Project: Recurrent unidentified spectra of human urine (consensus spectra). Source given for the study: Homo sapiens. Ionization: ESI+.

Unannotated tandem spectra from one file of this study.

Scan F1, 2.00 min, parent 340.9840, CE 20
pk 91.9782 3
pk 109.9888 3
pk 133.9862 3
pk 134.9840 52
pk 152.9946 26
pk 176.9920 3
pk 177.9898 96
pk 178.0535 5
pk 178.9738 3
pk 196.0005 48
pk 200.9947 3
pk 219.9892 21
pk 237.9998 7
pk 255.9563 13
pk 280.9516 9
pk 298.9622 100
pk 316.9728 11
pk 340.9837 4

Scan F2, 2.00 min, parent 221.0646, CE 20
pk 89.9639 8
pk 114.9591 3
pk 116.9748 9
pk 131.9857 28
pk 132.9697 18
pk 148.0621 2
pk 149.0654 2
pk 149.9963 21
pk 150.9803 3
pk 157.9650 6
pk 160.9646 23
pk 165.0548 2
pk 174.9915 18
pk 175.0868 2
pk 175.9756 7
pk 178.9753 9
pk 193.0022 13
pk 221.0648 100

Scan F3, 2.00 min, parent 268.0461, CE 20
pk 74.0967 9
pk 205.0974 2
pk 205.9984 12
pk 208.0142 100
pk 224.0091 6
pk 225.1280 3
pk 226.0248 26
pk 226.1311 5
pk 243.0025 3
pk 244.9980 5

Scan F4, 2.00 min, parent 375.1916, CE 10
pk 375.1916 100

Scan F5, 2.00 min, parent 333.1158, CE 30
pk 56.9648 10
pk 159.0327 8
pk 161.9895 5
pk 178.2258 17
pk 183.0878 6
pk 184.0909 9
pk 186.9914 11
pk 187.0572 12
pk 187.9953 7
pk 189.0428 6
pk 203.0219 5
pk 205.0021 5
pk 235.0509 5
pk 248.9960 6
pk 267.0066 12
pk 279.9211 5
pk 309.9003 5
pk 333.1157 100

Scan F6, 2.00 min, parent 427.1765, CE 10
pk 251.1505 1
pk 269.2112 1
pk 298.0528 1
pk 404.0438 1
pk 427.1761 100

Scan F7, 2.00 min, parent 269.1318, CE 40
pk 61.0400 100
pk 85.0283 4

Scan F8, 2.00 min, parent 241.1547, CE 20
pk 136.0872 1
pk 241.1550 100

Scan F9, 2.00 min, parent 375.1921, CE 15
pk 375.1920 100

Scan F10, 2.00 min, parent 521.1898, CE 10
pk 114.0663 7
pk 261.0983 100
pk 374.1573 4
pk 521.1894 10

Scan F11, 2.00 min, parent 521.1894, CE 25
pk 114.0664 100
pk 261.0984 66

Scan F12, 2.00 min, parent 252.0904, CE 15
pk 88.0396 26
pk 101.0600 47
pk 113.0600 83
pk 114.0663 5
pk 124.0229 8
pk 130.0502 37
pk 131.0706 100
pk 163.0425 6
pk 188.0734 5
pk 206.0831 6
pk 217.0531 7
pk 224.0086 5
pk 228.9134 8
pk 229.0143 12
pk 229.0499 10
pk 234.0794 25
pk 235.0638 72
pk 252.0875 83

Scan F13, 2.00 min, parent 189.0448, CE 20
pk 56.9650 20
pk 112.9913 14
pk 119.0018 14
pk 119.0305 15
pk 121.0650 7
pk 128.0365 7
pk 129.0148 17
pk 131.0019 34
pk 133.0175 32
pk 145.0175 7
pk 147.0254 100
pk 149.0124 30
pk 151.0281 14
pk 161.0523 32
pk 163.0281 25
pk 165.0359 9
pk 187.0282 8
pk 189.0439 35

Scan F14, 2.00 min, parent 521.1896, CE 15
pk 114.0664 18
pk 261.0984 100

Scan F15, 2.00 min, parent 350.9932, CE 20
pk 175.0603 4
pk 186.0219 3
pk 201.0197 3
pk 207.0161 3
pk 211.0045 3
pk 228.0306 70
pk 229.0145 35
pk 239.9944 28
pk 248.9011 3
pk 254.0099 41
pk 258.0051 13
pk 269.0211 2
pk 271.0364 100
pk 272.0204 10
pk 290.9612 10
pk 290.9784 4
pk 304.9172 2
pk 308.9715 23

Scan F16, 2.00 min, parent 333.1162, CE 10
pk 221.0111 1
pk 221.0334 1
pk 273.0218 1
pk 315.0707 1
pk 333.1160 100

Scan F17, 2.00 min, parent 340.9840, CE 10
pk 134.9840 3
pk 152.9945 2
pk 176.9921 3
pk 177.9897 39
pk 196.0004 40
pk 214.0114 1
pk 276.9579 1
pk 280.9514 5
pk 297.9785 2
pk 298.9620 41
pk 312.9778 1
pk 316.9727 12
pk 317.9358 1
pk 317.9604 3
pk 335.9464 1
pk 340.9839 100

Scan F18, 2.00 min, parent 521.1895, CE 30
pk 114.0663 100
pk 261.0982 20

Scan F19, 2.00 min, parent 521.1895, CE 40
pk 114.0663 100

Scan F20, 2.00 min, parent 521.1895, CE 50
pk 114.0664 100

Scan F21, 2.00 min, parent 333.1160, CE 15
pk 187.0577 1
pk 203.0229 1
pk 216.0984 1
pk 221.0109 1
pk 221.0335 2
pk 229.0317 1
pk 291.0032 2
pk 315.0701 1
pk 315.9985 1
pk 333.1160 100

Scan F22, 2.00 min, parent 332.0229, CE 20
pk 156.0658 4
pk 186.0199 12
pk 221.0239 7
pk 226.0392 3
pk 235.0394 12
pk 239.0343 6
pk 250.0500 3
pk 253.0500 11
pk 271.9679 4
pk 271.9904 12
pk 272.9744 3
pk 290.0010 100
pk 290.9852 4
pk 308.0115 18
pk 308.9005 3
pk 314.0676 7
pk 314.9963 10
pk 332.0231 12

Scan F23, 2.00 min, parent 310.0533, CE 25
pk 120.0802 2
pk 134.0208 100
pk 135.0240 3
pk 166.0840 2
pk 179.0058 5
pk 190.0165 2
pk 199.0210 2
pk 213.1231 4
pk 268.0603 5
pk 310.0534 5

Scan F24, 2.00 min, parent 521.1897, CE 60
pk 114.0664 100

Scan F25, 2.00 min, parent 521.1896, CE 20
pk 114.0664 56
pk 261.0983 100

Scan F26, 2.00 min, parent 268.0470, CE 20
pk 205.0975 3
pk 205.9984 13
pk 208.0143 100
pk 224.0089 6
pk 226.0249 23
pk 226.1310 4
pk 243.0031 2
pk 244.9976 4

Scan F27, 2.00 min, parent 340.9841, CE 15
pk 134.9841 16
pk 152.9948 15
pk 156.0770 2
pk 176.9922 4
pk 177.9899 67
pk 196.0005 100
pk 214.0113 6
pk 219.9894 2
pk 238.0001 4
pk 255.9565 2
pk 280.9515 7
pk 298.9623 88
pk 312.9782 2
pk 316.9730 39
pk 317.9623 3
pk 323.0378 2
pk 340.9841 32

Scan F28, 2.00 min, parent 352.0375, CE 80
pk 56.9649 100
pk 70.9578 2
pk 74.9754 3
pk 90.9476 3
pk 91.0544 8
pk 98.9755 7
pk 100.0217 4
pk 100.9909 3
pk 112.9911 7
pk 115.0067 4
pk 116.9861 7
pk 119.0017 5
pk 131.0016 14
pk 133.0172 5
pk 134.9963 3
pk 149.0122 7
pk 171.9585 8
pk 189.9694 4

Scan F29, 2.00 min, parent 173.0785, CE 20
pk 87.9686 1
pk 158.0689 1
pk 173.0786 100

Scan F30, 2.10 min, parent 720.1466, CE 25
pk 85.0275 2
pk 95.0120 10
pk 129.0172 3
pk 141.0175 27
pk 159.0280 5
pk 177.0386 100
pk 178.0420 4
pk 241.0335 9
pk 271.0444 5
pk 333.0449 12
pk 336.0659 16
pk 337.0691 2
pk 351.0552 11

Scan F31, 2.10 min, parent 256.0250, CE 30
pk 57.0694 3
pk 85.0279 3
pk 88.0752 5
pk 102.0909 3
pk 108.0440 4
pk 116.9967 3
pk 121.0280 4
pk 123.0549 3
pk 125.0705 7
pk 159.0413 100
pk 160.0448 5
pk 172.9520 4
pk 176.0679 28
pk 196.0711 3
pk 209.0233 5
pk 214.9642 3
pk 215.0408 3
pk 240.0867 7

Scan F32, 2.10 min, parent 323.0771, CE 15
pk 220.9864 3
pk 230.9958 8
pk 233.0218 3
pk 249.0054 2
pk 256.9539 3
pk 262.9847 5
pk 263.0443 100
pk 277.0120 4
pk 279.9916 8
pk 280.9947 20
pk 281.0549 20
pk 281.9498 4
pk 281.9875 3
pk 294.9559 5
pk 298.0023 3
pk 299.0052 10
pk 299.9599 24
pk 317.9707 3

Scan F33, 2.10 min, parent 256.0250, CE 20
pk 121.0281 2
pk 125.0707 3
pk 159.0414 100
pk 160.0448 5
pk 176.0680 99
pk 177.0716 5
pk 214.9642 5
pk 221.0444 3
pk 237.0183 5
pk 238.9982 2
pk 240.0871 2
pk 256.0250 5

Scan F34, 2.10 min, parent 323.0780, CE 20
pk 98.9842 3
pk 174.9800 7
pk 177.0216 4
pk 178.2246 7
pk 198.9798 3
pk 202.0388 5
pk 203.0223 4
pk 216.9906 4
pk 221.0330 7
pk 230.9951 12
pk 235.0485 5
pk 249.0050 7
pk 263.0437 100
pk 277.0115 6
pk 277.0961 50
pk 281.0544 29
pk 299.0043 3
pk 304.9164 4

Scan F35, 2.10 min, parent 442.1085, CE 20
pk 78.0764 1
pk 83.0273 1
pk 106.9958 2
pk 113.0127 2
pk 157.1205 1
pk 262.2133 2
pk 279.0074 2
pk 285.0698 21
pk 295.0540 2
pk 296.9937 3
pk 309.0704 2
pk 309.9909 3
pk 313.0647 6
pk 327.0793 3
pk 349.0531 2
pk 400.0442 2
pk 413.1423 2
pk 442.1079 100

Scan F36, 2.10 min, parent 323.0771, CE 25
pk 98.9758 5
pk 110.9758 6
pk 128.9863 6
pk 146.9967 3
pk 156.9812 5
pk 170.9968 6
pk 174.9914 4
pk 189.0077 7
pk 203.0227 4
pk 221.0336 3
pk 230.9958 7
pk 235.0494 10
pk 249.0061 3
pk 253.0599 5
pk 263.0443 100
pk 280.9941 4
pk 281.0549 21
pk 299.9598 5

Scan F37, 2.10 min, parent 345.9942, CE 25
pk 139.9790 2
pk 140.9782 3
pk 152.0712 2
pk 158.9884 47
pk 170.0816 11
pk 178.2255 5
pk 182.9996 11
pk 184.0288 3
pk 201.0102 100
pk 202.0391 6
pk 219.0179 2
pk 224.0154 2
pk 224.9993 5
pk 243.0111 2
pk 260.9662 2
pk 285.9612 15
pk 303.9719 26
pk 345.9937 3

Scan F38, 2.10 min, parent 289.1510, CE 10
pk 200.1031 1
pk 229.0134 1
pk 261.0282 1
pk 271.1281 1
pk 289.1507 100

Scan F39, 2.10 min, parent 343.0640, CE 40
pk 70.0651 4
pk 97.9675 3
pk 110.0712 4
pk 132.0808 3
pk 158.9882 4
pk 166.0864 17
pk 167.0316 100
pk 167.0898 26
pk 184.0283 3
pk 196.9873 7
pk 198.0444 4
pk 199.0212 4
pk 214.9977 11
pk 216.0545 3
pk 237.9899 38
pk 255.0247 4
pk 256.0008 6
pk 257.0407 4

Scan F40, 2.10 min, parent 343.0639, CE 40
pk 70.0651 3
pk 137.0210 3
pk 166.0864 15
pk 167.0316 100
pk 167.0897 26
pk 181.0110 2
pk 196.9869 4
pk 199.0214 4
pk 214.9976 6
pk 237.9898 18
pk 255.0248 3
pk 256.0005 2
pk 257.0396 2

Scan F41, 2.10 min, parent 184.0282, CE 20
pk 56.9650 4
pk 98.9756 5
pk 116.9861 8
pk 124.0072 6
pk 134.9967 7
pk 142.0178 74
pk 160.0283 100
pk 166.0501 4
pk 166.0865 3
pk 174.0440 2
pk 178.0389 9
pk 184.0284 97

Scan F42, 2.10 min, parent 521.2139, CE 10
pk 345.1813 24
pk 521.2135 100

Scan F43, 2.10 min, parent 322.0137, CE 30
pk 98.9869 9
pk 116.9975 17
pk 135.0081 15
pk 174.0078 8
pk 176.9833 7
pk 177.9597 13
pk 182.0242 5
pk 195.9703 100
pk 200.0346 6
pk 201.0187 15
pk 213.9810 63
pk 219.0293 9
pk 219.9892 8
pk 237.9699 15
pk 255.9803 24
pk 261.9809 5
pk 279.9915 20
pk 298.0022 16

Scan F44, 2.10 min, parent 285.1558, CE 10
pk 169.1334 1
pk 244.0606 1
pk 262.0234 1
pk 267.1461 1
pk 285.1559 100

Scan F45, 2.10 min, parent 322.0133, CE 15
pk 195.9702 7
pk 213.9806 3
pk 219.9889 2
pk 258.0610 3
pk 261.9807 18
pk 279.9913 100
pk 280.9513 3
pk 298.0019 49
pk 298.9620 21
pk 322.0131 10

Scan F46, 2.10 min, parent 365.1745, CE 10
pk 185.0809 1
pk 365.1744 100

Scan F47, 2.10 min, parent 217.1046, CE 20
pk 217.1048 100

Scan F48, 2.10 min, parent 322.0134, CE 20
pk 177.9597 5
pk 182.0240 3
pk 195.9703 40
pk 200.0346 4
pk 201.0186 3
pk 213.9808 25
pk 219.9890 7
pk 236.9856 4
pk 237.9698 4
pk 238.0004 3
pk 254.9963 4
pk 255.9567 4
pk 255.9801 6
pk 261.9808 18
pk 279.9915 100
pk 298.0021 85
pk 298.9622 15
pk 316.9729 3

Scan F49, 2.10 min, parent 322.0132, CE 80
pk 56.0496 3
pk 56.9650 100
pk 58.9328 4
pk 73.9563 4
pk 87.9293 27
pk 92.9621 7
pk 98.9868 20
pk 116.9973 36
pk 130.0652 3
pk 135.0079 27
pk 140.0021 6
pk 153.9484 5
pk 158.0126 7
pk 158.9966 4
pk 171.9589 20
pk 177.0072 4
pk 177.9671 3
pk 189.9695 10

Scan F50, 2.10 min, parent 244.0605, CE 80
pk 56.0495 5
pk 56.9649 100
pk 58.0652 4
pk 84.0809 5
pk 84.9597 5
pk 87.9291 4
pk 98.9754 4
pk 115.0068 16
pk 116.0020 4
pk 116.9664 7
pk 116.9860 5
pk 124.0072 10
pk 133.0173 10
pk 140.0019 5
pk 142.0177 85
pk 158.0124 5
pk 160.0282 95
pk 178.0387 8

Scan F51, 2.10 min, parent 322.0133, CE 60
pk 56.9650 65
pk 84.0446 6
pk 92.9620 5
pk 98.9868 53
pk 100.9910 4
pk 116.9973 100
pk 135.0079 73
pk 140.0021 12
pk 153.9483 5
pk 155.9970 6
pk 158.0126 15
pk 158.9966 7
pk 171.9589 21
pk 174.0076 9
pk 177.0074 6
pk 177.9671 11
pk 189.9695 10
pk 195.9693 5

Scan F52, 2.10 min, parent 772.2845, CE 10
pk 772.2837 100

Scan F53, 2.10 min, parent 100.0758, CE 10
pk 100.0759 100
pk 100.1120 1

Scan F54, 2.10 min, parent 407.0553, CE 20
pk 184.0286 12
pk 202.0392 36
pk 220.0496 4
pk 226.0503 13
pk 231.0846 14
pk 244.0610 100
pk 261.0293 2
pk 262.0322 3
pk 262.0718 11
pk 365.8900 6

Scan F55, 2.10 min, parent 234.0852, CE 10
pk 217.0166 1
pk 234.0854 100

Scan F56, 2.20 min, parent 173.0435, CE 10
pk 148.0009 1
pk 173.0435 100

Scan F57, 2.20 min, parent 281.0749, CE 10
pk 209.0237 2
pk 238.9546 1
pk 273.0853 1
pk 281.0750 100

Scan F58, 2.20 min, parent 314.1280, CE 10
pk 136.0631 4
pk 138.0913 3
pk 147.0474 21
pk 152.0567 3
pk 164.0740 100
pk 182.1288 9
pk 185.0380 8
pk 186.0195 3
pk 241.1185 2
pk 253.9847 3
pk 308.9004 3

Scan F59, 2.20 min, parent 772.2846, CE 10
pk 106.9565 3
pk 133.1293 3
pk 145.0990 2
pk 178.2271 10
pk 210.8828 3
pk 287.0023 3
pk 400.1815 2
pk 451.7126 2
pk 461.3384 3
pk 525.1747 3
pk 553.7147 3
pk 580.1257 3
pk 772.2834 100

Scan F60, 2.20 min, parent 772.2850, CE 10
pk 58.9353 2
pk 64.9472 3
pk 108.1188 2
pk 150.1430 2
pk 174.8015 4
pk 178.2273 6
pk 185.1797 2
pk 235.7345 3
pk 374.9604 3
pk 378.2535 3
pk 390.2532 2
pk 411.9548 3
pk 473.0024 4
pk 561.3505 4
pk 652.1063 3
pk 713.6500 3
pk 772.2837 100

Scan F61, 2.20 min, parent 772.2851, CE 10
pk 178.2146 5
pk 185.0214 4
pk 240.1184 4
pk 292.8566 4
pk 427.7884 4
pk 429.9714 5
pk 591.9949 4
pk 702.0741 4
pk 746.0114 4
pk 754.6854 5
pk 772.2850 100

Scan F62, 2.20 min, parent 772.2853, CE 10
pk 74.9663 2
pk 97.9708 2
pk 192.1989 1
pk 209.0311 2
pk 254.7482 2
pk 254.8361 2
pk 305.0703 1
pk 343.0645 2
pk 372.7904 3
pk 459.7828 2
pk 538.5471 2
pk 554.0665 2
pk 607.5156 2
pk 627.6760 2
pk 683.9055 2
pk 709.0718 2
pk 772.2845 100

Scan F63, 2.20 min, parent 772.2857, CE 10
pk 65.9063 5
pk 103.1274 5
pk 162.9682 5
pk 208.8861 5
pk 226.0159 5
pk 278.2104 5
pk 473.1288 5
pk 510.3649 5
pk 523.4268 5
pk 528.4373 5
pk 574.2007 5
pk 605.7058 5
pk 626.2179 5
pk 631.7628 6
pk 734.4135 5
pk 740.2069 5
pk 765.0544 6
pk 772.2853 100

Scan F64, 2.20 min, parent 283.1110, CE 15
pk 61.0400 100
pk 141.0172 5
pk 159.0276 14
pk 205.0692 3

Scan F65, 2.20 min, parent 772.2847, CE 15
pk 76.9559 2
pk 93.0882 3
pk 108.8815 3
pk 179.0076 2
pk 261.1937 3
pk 264.9751 6
pk 328.1386 3
pk 343.4107 3
pk 483.0732 3
pk 485.8887 3
pk 507.8288 3
pk 552.8430 3
pk 608.1821 3
pk 652.7932 3
pk 654.0847 3
pk 754.8685 4
pk 765.4675 3
pk 772.2841 100

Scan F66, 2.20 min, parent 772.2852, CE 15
pk 63.0898 4
pk 151.1000 3
pk 179.0926 4
pk 242.0457 3
pk 264.9748 6
pk 265.3130 2
pk 329.3706 4
pk 459.0063 4
pk 644.8539 4
pk 659.1555 4
pk 704.0099 4
pk 717.0062 5
pk 772.2839 100

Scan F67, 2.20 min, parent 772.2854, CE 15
pk 78.9733 3
pk 96.9988 2
pk 126.0124 2
pk 134.9140 3
pk 204.0870 3
pk 251.8115 2
pk 263.7327 2
pk 264.9744 3
pk 281.9402 2
pk 291.7278 3
pk 327.1223 3
pk 399.3942 2
pk 600.6804 3
pk 626.2236 5
pk 641.9542 3
pk 645.5801 3
pk 689.3984 3
pk 772.2841 100

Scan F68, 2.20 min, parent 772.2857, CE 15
pk 61.0000 3
pk 88.0152 3
pk 226.2470 3
pk 229.8329 3
pk 267.9413 3
pk 397.1795 3
pk 412.2318 3
pk 480.1563 3
pk 521.8094 3
pk 553.6272 4
pk 596.4035 3
pk 626.2216 3
pk 652.1045 3
pk 694.4895 3
pk 716.9571 3
pk 729.5193 3
pk 756.4488 3
pk 772.2850 100

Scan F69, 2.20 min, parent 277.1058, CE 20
pk 114.0664 2
pk 178.2265 2
pk 206.0215 3
pk 207.0548 2
pk 209.0239 2
pk 215.0123 3
pk 217.0148 12
pk 221.1175 3
pk 231.0420 2
pk 231.1423 3
pk 231.1745 2
pk 233.0227 3
pk 233.0706 5
pk 234.0416 4
pk 235.0253 17
pk 235.1700 12
pk 259.1373 4
pk 277.1056 100

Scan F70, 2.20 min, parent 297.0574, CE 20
pk 132.0468 100
pk 134.0625 20
pk 136.0609 5
pk 140.0333 5
pk 151.9826 5
pk 156.0759 6
pk 176.0369 85
pk 178.0525 18
pk 190.0349 14
pk 207.0616 9
pk 237.0179 12
pk 251.0518 6
pk 253.0673 7
pk 254.9588 4
pk 255.0286 8
pk 274.0055 14
pk 292.0162 7
pk 297.0572 17

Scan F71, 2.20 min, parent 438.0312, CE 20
pk 178.2263 9
pk 218.0100 7
pk 218.1387 9
pk 230.9912 12
pk 231.9891 100
pk 239.0023 9
pk 249.9996 49
pk 261.9886 12
pk 262.0011 76
pk 273.9879 7
pk 280.0105 44
pk 289.9834 10
pk 305.0141 7
pk 347.9895 76
pk 352.0856 7
pk 377.9998 32
pk 379.0509 12
pk 393.9894 9

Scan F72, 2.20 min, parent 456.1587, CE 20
pk 114.0663 100
pk 262.1184 4
pk 280.1292 4
pk 366.0977 2
pk 456.1609 18

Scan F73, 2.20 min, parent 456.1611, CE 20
pk 114.0663 100
pk 178.2269 5
pk 262.1189 5
pk 280.1291 4
pk 456.1603 17

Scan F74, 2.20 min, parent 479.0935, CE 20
pk 178.2255 12
pk 213.0187 21
pk 214.9981 6
pk 231.0285 19
pk 268.9972 13
pk 273.0396 8
pk 275.0187 53
pk 290.9457 7
pk 293.0293 9
pk 299.0074 15
pk 303.0741 8
pk 329.0154 35
pk 334.9435 9
pk 341.0191 10
pk 347.0283 14
pk 359.0282 20
pk 389.0505 100
pk 419.0592 12
